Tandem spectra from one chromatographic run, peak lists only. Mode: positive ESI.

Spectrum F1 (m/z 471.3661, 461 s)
126.098; I=104
155.054; I=80
204.151; I=88
235.102; I=113
254.097; I=111
297.180; I=88
311.048; I=77
329.159; I=139
337.102; I=80
343.031; I=106
354.312; I=82
382.917; I=115
392.000; I=77
406.896; I=77
440.839; I=84
445.275; I=80
446.308; I=100
469.174; I=100
469.329; I=80
469.377; I=119
469.412; I=97
471.365; I=999

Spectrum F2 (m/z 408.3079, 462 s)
81.020; I=416
94.038; I=123
137.112; I=97
175.118; I=109
179.131; I=106
197.061; I=111
206.152; I=319
220.168; I=112
221.175; I=999
221.210; I=104
222.182; I=176
248.161; I=141
249.198; I=150
250.178; I=641
251.185; I=211
266.173; I=551
267.143; I=119
268.220; I=111
362.301; I=261
363.298; I=162
364.310; I=111
406.290; I=232

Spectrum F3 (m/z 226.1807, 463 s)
83.052; I=346
95.087; I=375
96.087; I=307
107.086; I=409
111.081; I=307
119.085; I=329
121.101; I=346
125.097; I=363
131.087; I=517
147.120; I=482
153.092; I=295
163.150; I=358
163.168; I=329
164.153; I=301
173.133; I=738
191.145; I=335
208.099; I=290
208.167; I=511
209.156; I=556
211.095; I=307
221.152; I=420
226.184; I=999

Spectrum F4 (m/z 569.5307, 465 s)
89.058; I=64
97.050; I=85
99.062; I=64
113.078; I=73
172.093; I=111
186.003; I=61
242.853; I=90
254.099; I=125
267.267; I=65
273.139; I=64
295.188; I=69
314.179; I=70
317.247; I=99
318.245; I=64
332.304; I=63
333.192; I=63
337.106; I=314
365.134; I=99
427.359; I=89
534.232; I=92
552.790; I=71
569.530; I=999

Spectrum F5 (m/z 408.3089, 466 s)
94.029; I=134
136.073; I=403
178.120; I=296
187.011; I=132
191.186; I=134
192.137; I=220
206.153; I=308
220.160; I=183
221.172; I=999
222.179; I=271
248.158; I=193
249.207; I=304
250.177; I=746
251.181; I=195
264.190; I=140
266.176; I=152
311.226; I=146
362.303; I=166
373.232; I=136
397.787; I=146
406.288; I=132
406.315; I=142

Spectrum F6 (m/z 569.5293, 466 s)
101.039; I=155
118.972; I=133
138.912; I=274
165.117; I=136
187.065; I=136
205.107; I=163
229.108; I=169
233.118; I=235
254.101; I=360
278.292; I=160
295.287; I=136
297.245; I=133
313.334; I=172
336.150; I=172
337.106; I=506
337.182; I=244
338.105; I=221
338.132; I=158
339.118; I=144
365.138; I=149
395.107; I=136
569.531; I=999

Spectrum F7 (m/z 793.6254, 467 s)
81.021; I=90
164.104; I=77
178.120; I=187
192.134; I=103
206.151; I=114
220.169; I=134
221.176; I=899
222.179; I=203
248.161; I=106
250.176; I=915
251.186; I=124
266.173; I=364
267.174; I=83
334.303; I=94
337.105; I=85
362.302; I=350
363.307; I=114
363.358; I=81
406.316; I=127
408.309; I=999
409.310; I=519
410.316; I=122

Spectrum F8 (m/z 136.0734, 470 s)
135.091; I=366
135.161; I=46
136.074; I=999
136.152; I=122

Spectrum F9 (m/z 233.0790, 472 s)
76.080; I=112
87.041; I=94
128.072; I=83
130.087; I=90
137.095; I=85
150.103; I=29
156.988; I=98
158.085; I=76
172.098; I=181
172.139; I=34
173.106; I=103
188.094; I=78
190.123; I=96
190.892; I=72
191.092; I=40
206.127; I=69
209.268; I=23
216.786; I=9
217.140; I=70
230.959; I=92
231.113; I=74
233.078; I=999

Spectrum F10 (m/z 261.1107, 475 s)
101.063; I=953
131.000; I=845
133.091; I=661
169.088; I=784
183.210; I=968
184.102; I=538
188.108; I=707
190.128; I=553
193.145; I=860
201.086; I=738
214.908; I=784
217.111; I=538
218.981; I=999
220.142; I=553
242.147; I=538

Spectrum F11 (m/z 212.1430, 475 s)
82.945; I=86
105.035; I=525
120.078; I=417
122.117; I=244
124.129; I=467
130.086; I=697
130.105; I=345
140.084; I=273
149.061; I=402
150.069; I=323
155.986; I=316
156.023; I=309
166.076; I=194
193.161; I=374
195.117; I=280
212.142; I=999

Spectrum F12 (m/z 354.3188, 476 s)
98.075; I=167
100.063; I=142
101.041; I=172
111.063; I=164
131.086; I=137
136.075; I=140
143.084; I=161
151.040; I=159
175.057; I=156
221.232; I=148
264.269; I=150
295.281; I=159
307.223; I=153
312.343; I=140
313.190; I=172
313.293; I=279
314.296; I=150
331.243; I=156
331.306; I=843
332.307; I=378
352.346; I=156
354.320; I=999

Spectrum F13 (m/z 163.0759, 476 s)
105.032; I=999
117.955; I=483
120.065; I=483
122.067; I=406
134.049; I=406
134.074; I=362
135.121; I=527

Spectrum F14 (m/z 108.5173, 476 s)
86.425; I=104
95.515; I=978
98.014; I=999

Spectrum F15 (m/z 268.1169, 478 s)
95.083; I=260
101.061; I=203
111.115; I=199
116.992; I=260
123.080; I=146
127.145; I=199
128.106; I=146
135.119; I=256
148.076; I=199
169.078; I=158
172.098; I=999
173.106; I=167
175.128; I=232
186.111; I=759
208.099; I=203
210.108; I=280
210.847; I=219
220.904; I=187
226.156; I=215
253.179; I=175
253.201; I=183
268.118; I=975

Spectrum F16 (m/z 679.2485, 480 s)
153.052; I=86
226.964; I=71
311.118; I=64
325.769; I=89
337.105; I=748
337.233; I=77
338.102; I=159
363.169; I=67
365.137; I=999
365.206; I=114
366.137; I=238
366.202; I=71
367.139; I=174
389.155; I=73
389.304; I=67
417.268; I=71
418.361; I=77
469.328; I=71
495.270; I=86
664.460; I=113
676.470; I=67
677.487; I=71

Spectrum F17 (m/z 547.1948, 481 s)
101.079; I=127
172.096; I=144
173.082; I=153
214.008; I=144
215.019; I=118
233.080; I=173
235.085; I=138
235.132; I=150
240.057; I=170
241.096; I=127
327.203; I=190
337.107; I=999
365.153; I=179
381.824; I=184
406.391; I=153
431.294; I=153
479.200; I=127
540.898; I=147
544.371; I=130
545.323; I=141
545.374; I=176
545.425; I=135

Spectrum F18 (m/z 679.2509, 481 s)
125.035; I=72
215.144; I=61
233.103; I=61
250.186; I=59
253.144; I=58
264.240; I=59
296.154; I=59
313.296; I=62
327.086; I=64
337.105; I=640
338.105; I=107
339.110; I=125
353.273; I=69
365.136; I=999
366.138; I=219
367.141; I=64
368.336; I=75
551.319; I=73
675.489; I=71
675.522; I=58
676.505; I=72
677.505; I=76

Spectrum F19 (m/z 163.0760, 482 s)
105.027; I=814
118.968; I=555
123.055; I=795
135.001; I=278
135.092; I=888
135.971; I=999
136.080; I=370
147.076; I=610

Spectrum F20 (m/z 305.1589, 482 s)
159.163; I=304
161.090; I=265
201.168; I=333
220.065; I=193
244.122; I=256
249.130; I=164
263.232; I=261
266.072; I=217
280.899; I=246
281.893; I=97
286.017; I=304
289.278; I=246
290.111; I=164
293.034; I=77
297.797; I=77
303.049; I=82
303.155; I=265
305.157; I=999

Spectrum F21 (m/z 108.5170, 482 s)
83.853; I=999

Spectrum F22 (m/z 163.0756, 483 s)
89.056; I=803
105.035; I=999
117.985; I=999
135.094; I=835
144.065; I=508
145.060; I=852

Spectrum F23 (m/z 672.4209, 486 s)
90.065; I=104
124.116; I=145
135.098; I=108
142.167; I=110
221.228; I=104
223.098; I=171
273.178; I=125
283.152; I=141
317.160; I=119
336.332; I=253
337.104; I=999
338.110; I=290
365.139; I=110
430.926; I=119
460.872; I=115
465.167; I=128
470.284; I=104
629.298; I=112
648.758; I=141
653.506; I=130
670.455; I=298
670.529; I=158

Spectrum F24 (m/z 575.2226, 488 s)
126.071; I=314
137.065; I=362
217.035; I=266
224.074; I=227
239.140; I=188
258.077; I=205
261.110; I=436
308.203; I=292
337.101; I=419
345.161; I=218
365.138; I=999
365.176; I=214
365.217; I=270
366.138; I=270
441.368; I=214
481.029; I=192
513.320; I=236
517.391; I=249
524.270; I=192
552.486; I=196
572.511; I=196
573.430; I=384

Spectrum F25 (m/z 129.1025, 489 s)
128.038; I=479
129.078; I=622
129.102; I=999

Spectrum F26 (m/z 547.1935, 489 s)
166.089; I=150
172.090; I=136
184.072; I=167
184.974; I=161
207.096; I=153
232.839; I=142
233.076; I=248
265.171; I=170
280.200; I=150
337.054; I=173
337.108; I=999
349.159; I=136
365.134; I=178
375.013; I=164
383.994; I=142
414.154; I=198
428.280; I=139
481.238; I=164
488.352; I=147
507.226; I=147
543.874; I=147
544.774; I=184

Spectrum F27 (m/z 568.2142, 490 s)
134.030; I=130
172.097; I=184
184.053; I=150
225.988; I=127
233.079; I=278
234.079; I=138
251.126; I=153
254.100; I=308
254.134; I=140
267.159; I=138
309.059; I=145
317.997; I=138
329.147; I=133
335.140; I=148
337.104; I=999
338.107; I=235
341.055; I=138
377.323; I=130
404.225; I=127
411.359; I=150
461.756; I=140
500.238; I=155

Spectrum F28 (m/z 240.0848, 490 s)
81.067; I=257
109.095; I=237
125.024; I=121
127.068; I=55
140.063; I=202
158.083; I=282
163.072; I=217
164.097; I=399
167.057; I=282
172.056; I=389
172.098; I=605
173.106; I=227
195.865; I=25
207.125; I=262
209.089; I=212
212.200; I=222
213.099; I=242
218.002; I=177
223.072; I=252
223.152; I=232
229.249; I=25
240.084; I=999

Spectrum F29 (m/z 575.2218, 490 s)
104.994; I=361
167.080; I=350
175.149; I=204
187.076; I=209
219.093; I=214
229.993; I=225
235.797; I=282
239.124; I=214
247.882; I=220
254.094; I=256
258.090; I=246
261.105; I=288
263.119; I=235
337.107; I=999
365.134; I=685
366.135; I=319
366.781; I=230
367.137; I=220
401.177; I=214
573.325; I=256
573.394; I=261
573.434; I=288

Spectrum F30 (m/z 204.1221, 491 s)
101.057; I=999
130.087; I=579
145.966; I=340
162.088; I=539
163.120; I=480
165.117; I=629
175.107; I=519
196.127; I=240
204.118; I=919

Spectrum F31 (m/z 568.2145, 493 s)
117.041; I=67
172.096; I=117
186.112; I=69
233.080; I=78
253.160; I=74
254.101; I=232
257.145; I=63
284.094; I=62
320.786; I=90
336.963; I=93
337.104; I=999
337.865; I=66
338.114; I=96
347.930; I=74
365.138; I=67
406.334; I=67
425.340; I=73
479.174; I=85
482.286; I=77
504.355; I=67
537.016; I=89
565.994; I=89

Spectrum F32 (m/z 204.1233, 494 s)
101.061; I=303
121.074; I=291
124.090; I=218
128.057; I=151
130.085; I=279
132.985; I=315
161.098; I=315
162.099; I=357
163.082; I=418
164.127; I=303
175.121; I=303
176.909; I=351
187.101; I=291
188.103; I=260
200.987; I=321
204.123; I=999

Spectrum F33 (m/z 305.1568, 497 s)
109.100; I=117
149.181; I=169
167.039; I=135
171.113; I=181
173.111; I=123
187.065; I=157
200.869; I=145
205.084; I=145
213.099; I=138
220.059; I=117
249.136; I=145
256.970; I=117
263.142; I=194
266.134; I=175
268.112; I=194
277.136; I=145
285.167; I=184
289.122; I=132
290.104; I=181
303.141; I=123
303.222; I=191
305.156; I=999

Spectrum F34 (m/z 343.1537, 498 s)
105.035; I=364
133.102; I=403
162.907; I=194
163.076; I=999
164.080; I=356
175.094; I=372
188.026; I=271
195.215; I=232
203.059; I=550
212.072; I=302
216.116; I=356
229.092; I=503
244.125; I=465
254.138; I=294
301.210; I=550
319.107; I=341
324.081; I=573
327.195; I=225
333.991; I=248
340.362; I=356
341.182; I=658
341.265; I=844

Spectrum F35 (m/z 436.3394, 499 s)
112.083; I=491
121.028; I=423
163.080; I=432
163.163; I=432
164.084; I=576
178.117; I=719
181.100; I=517
204.071; I=483
215.106; I=449
233.082; I=474
249.207; I=830
264.194; I=517
278.207; I=999
294.239; I=525
342.110; I=500
347.296; I=483
361.322; I=500
391.161; I=432
407.357; I=466
421.176; I=491
434.320; I=500
436.335; I=660

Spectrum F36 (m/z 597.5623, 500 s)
117.093; I=99
130.162; I=91
186.122; I=110
224.914; I=99
233.073; I=112
254.099; I=135
255.096; I=97
256.104; I=101
284.828; I=92
291.120; I=114
302.250; I=104
313.299; I=134
345.292; I=97
365.138; I=173
366.151; I=125
431.166; I=109
465.039; I=127
465.176; I=96
579.555; I=120
587.156; I=96
595.943; I=105
597.560; I=999

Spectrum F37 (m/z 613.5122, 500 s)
129.103; I=237
133.091; I=194
167.093; I=194
172.097; I=173
173.095; I=188
174.122; I=154
175.134; I=148
253.188; I=191
257.139; I=148
272.000; I=151
305.869; I=170
311.296; I=204
325.798; I=157
329.241; I=999
330.243; I=182
331.249; I=188
351.224; I=182
358.245; I=173
366.141; I=170
568.442; I=157
573.126; I=160
611.938; I=163

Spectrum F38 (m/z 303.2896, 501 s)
174.106; I=870
178.005; I=740
181.195; I=740
243.126; I=943
253.179; I=870
259.091; I=906
260.138; I=851
261.107; I=925
261.795; I=389
263.881; I=555
268.158; I=980
282.280; I=999
285.279; I=925
285.308; I=777
285.967; I=278
286.279; I=906
287.067; I=666
301.151; I=185

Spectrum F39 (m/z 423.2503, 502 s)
116.979; I=717
162.978; I=510
167.011; I=586
174.989; I=510
177.013; I=576
181.052; I=576
199.020; I=543
200.033; I=586
201.064; I=565
207.208; I=673
212.090; I=543
213.017; I=695
223.094; I=521
254.097; I=695
291.069; I=521
312.258; I=630
361.250; I=543
365.145; I=640
377.225; I=999
382.240; I=554
395.225; I=554
420.332; I=597

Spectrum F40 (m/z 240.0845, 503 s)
80.947; I=555
99.046; I=521
99.078; I=128
105.034; I=393
141.166; I=316
142.167; I=444
149.098; I=487
158.080; I=973
163.072; I=307
170.993; I=410
172.095; I=384
176.822; I=504
180.112; I=427
186.223; I=470
195.092; I=290
197.862; I=316
200.084; I=265
201.125; I=487
224.118; I=461
238.120; I=393
240.082; I=999

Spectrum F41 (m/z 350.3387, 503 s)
95.857; I=141
97.076; I=162
99.114; I=141
151.095; I=330
165.155; I=192
175.110; I=159
184.083; I=150
193.156; I=150
202.114; I=144
203.124; I=243
209.167; I=216
222.146; I=180
264.175; I=195
268.269; I=189
292.125; I=177
309.205; I=192
311.293; I=162
333.207; I=141
333.308; I=150
348.086; I=141
348.153; I=147
350.342; I=999

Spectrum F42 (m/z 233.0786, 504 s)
87.043; I=85
115.968; I=75
116.957; I=46
172.097; I=118
173.107; I=79
173.957; I=38
174.078; I=50
174.151; I=40
176.106; I=59
190.107; I=21
190.137; I=72
190.894; I=66
199.044; I=36
215.129; I=56
220.874; I=70
229.764; I=128
231.128; I=70
233.080; I=999

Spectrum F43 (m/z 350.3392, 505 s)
99.082; I=290
106.074; I=266
106.979; I=502
111.119; I=307
123.088; I=296
124.090; I=313
133.083; I=355
139.044; I=260
151.094; I=313
175.029; I=260
230.135; I=278
249.915; I=390
281.293; I=360
284.181; I=319
308.751; I=260
309.059; I=301
318.164; I=301
325.812; I=360
332.188; I=278
333.251; I=284
333.310; I=301
350.337; I=999

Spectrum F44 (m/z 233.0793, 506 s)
80.953; I=23
86.104; I=84
87.043; I=80
130.083; I=53
162.101; I=77
163.113; I=37
164.852; I=44
172.098; I=141
173.104; I=61
175.094; I=55
186.894; I=38
188.100; I=59
190.905; I=60
204.151; I=70
215.162; I=49
216.143; I=56
217.073; I=39
233.079; I=999

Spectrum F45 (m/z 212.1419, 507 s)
105.031; I=215
125.057; I=63
130.091; I=197
149.059; I=999
167.173; I=141
186.104; I=126
189.896; I=141
192.069; I=208
193.107; I=189
193.126; I=59
196.085; I=163
212.144; I=557

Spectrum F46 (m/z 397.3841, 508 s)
96.087; I=201
105.066; I=181
105.084; I=270
112.123; I=237
123.116; I=171
135.116; I=175
139.154; I=185
161.130; I=175
163.136; I=204
173.132; I=188
188.155; I=218
190.030; I=211
215.178; I=250
217.190; I=191
240.964; I=171
288.278; I=171
305.060; I=250
337.116; I=224
344.350; I=171
355.800; I=204
379.311; I=241
397.383; I=999

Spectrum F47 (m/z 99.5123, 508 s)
88.289; I=941
99.512; I=999

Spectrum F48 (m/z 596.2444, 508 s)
123.124; I=255
134.100; I=292
150.127; I=372
157.125; I=271
195.101; I=292
219.173; I=266
235.111; I=345
251.146; I=372
254.096; I=351
255.065; I=345
281.149; I=266
283.145; I=399
299.164; I=244
331.299; I=239
337.109; I=627
344.782; I=255
365.138; I=999
366.138; I=675
528.143; I=287
537.320; I=244
561.477; I=313
567.310; I=239

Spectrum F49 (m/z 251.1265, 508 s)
112.978; I=507
131.089; I=999
168.123; I=698
172.098; I=841
233.125; I=618

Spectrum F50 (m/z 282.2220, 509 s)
95.086; I=351
109.000; I=226
138.070; I=345
150.027; I=268
157.091; I=214
163.105; I=339
172.092; I=303
179.129; I=321
199.112; I=285
200.098; I=410
200.128; I=440
207.048; I=315
209.190; I=327
215.086; I=392
221.114; I=268
233.067; I=309
240.125; I=345
247.201; I=244
247.241; I=238
264.098; I=220
265.139; I=339
282.222; I=999

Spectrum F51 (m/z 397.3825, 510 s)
95.086; I=492
109.102; I=260
135.119; I=232
137.139; I=353
149.133; I=256
155.178; I=251
161.132; I=409
175.150; I=302
178.114; I=246
182.071; I=293
243.211; I=283
337.100; I=349
338.343; I=316
353.351; I=260
358.335; I=251
358.832; I=260
362.313; I=256
369.256; I=344
395.123; I=265
395.238; I=237
395.403; I=381
397.388; I=999

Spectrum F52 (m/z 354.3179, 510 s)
95.090; I=278
99.062; I=302
127.149; I=401
130.012; I=401
131.096; I=407
162.905; I=308
172.099; I=308
185.129; I=314
203.036; I=308
230.060; I=370
271.253; I=327
292.258; I=271
295.352; I=321
310.126; I=321
312.323; I=703
313.300; I=475
317.239; I=308
324.321; I=302
331.301; I=999
331.352; I=308
352.341; I=333
354.318; I=851

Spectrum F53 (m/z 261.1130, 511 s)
97.099; I=657
134.070; I=263
136.098; I=500
141.981; I=999
149.086; I=868
158.094; I=710
159.113; I=539
167.088; I=868
173.066; I=526
176.124; I=539
184.103; I=539
186.115; I=644
192.146; I=434
203.113; I=473
205.112; I=841
207.199; I=684
213.015; I=66
217.099; I=434
218.138; I=486
224.827; I=854
243.123; I=447
244.305; I=66

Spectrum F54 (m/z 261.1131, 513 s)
128.969; I=360
165.099; I=581
169.083; I=999
174.106; I=453
176.085; I=604
178.013; I=395
178.975; I=279
184.097; I=534
188.097; I=465
190.120; I=488
201.120; I=558
218.139; I=441
227.087; I=720
235.111; I=476
242.138; I=476
243.123; I=720
244.134; I=569
259.055; I=163

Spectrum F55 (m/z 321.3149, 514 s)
109.098; I=351
135.082; I=570
139.145; I=476
149.964; I=492
153.018; I=304
161.070; I=343
161.128; I=382
176.122; I=359
177.184; I=375
193.087; I=359
201.154; I=390
208.107; I=414
236.821; I=546
253.977; I=382
254.094; I=406
269.096; I=343
285.221; I=507
304.299; I=453
318.132; I=406
319.168; I=398
319.225; I=460
321.312; I=999

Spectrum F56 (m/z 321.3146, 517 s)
85.103; I=328
97.101; I=398
99.116; I=356
111.115; I=349
113.136; I=412
124.109; I=377
135.112; I=349
141.124; I=384
149.132; I=335
152.141; I=342
164.148; I=370
172.100; I=335
193.200; I=496
194.192; I=391
207.207; I=440
254.093; I=349
263.267; I=384
281.132; I=342
303.291; I=342
304.320; I=433
319.146; I=342
321.311; I=999

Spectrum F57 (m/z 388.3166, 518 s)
132.033; I=171
149.023; I=363
159.052; I=213
163.077; I=248
165.086; I=226
209.115; I=235
214.156; I=209
241.102; I=213
245.110; I=230
251.120; I=111
251.161; I=132
264.158; I=141
273.119; I=158
274.142; I=81
287.147; I=205
342.313; I=324
342.775; I=184
351.212; I=196
354.285; I=141
371.230; I=248
386.300; I=124
388.317; I=999

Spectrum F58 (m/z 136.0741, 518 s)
106.146; I=84
109.081; I=252
136.072; I=999

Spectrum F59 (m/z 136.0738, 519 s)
91.054; I=621
108.047; I=386
120.048; I=344
136.075; I=999

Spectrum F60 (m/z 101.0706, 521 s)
100.076; I=232
101.071; I=999

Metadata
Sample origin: Homo sapiens
Instrument: maXis (Bruker Daltonics maXis series)
Preparation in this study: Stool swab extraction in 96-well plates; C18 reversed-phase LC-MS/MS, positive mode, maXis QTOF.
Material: human stool
Title: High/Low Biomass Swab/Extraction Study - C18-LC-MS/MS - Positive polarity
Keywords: HighBiomass, LowBiomass
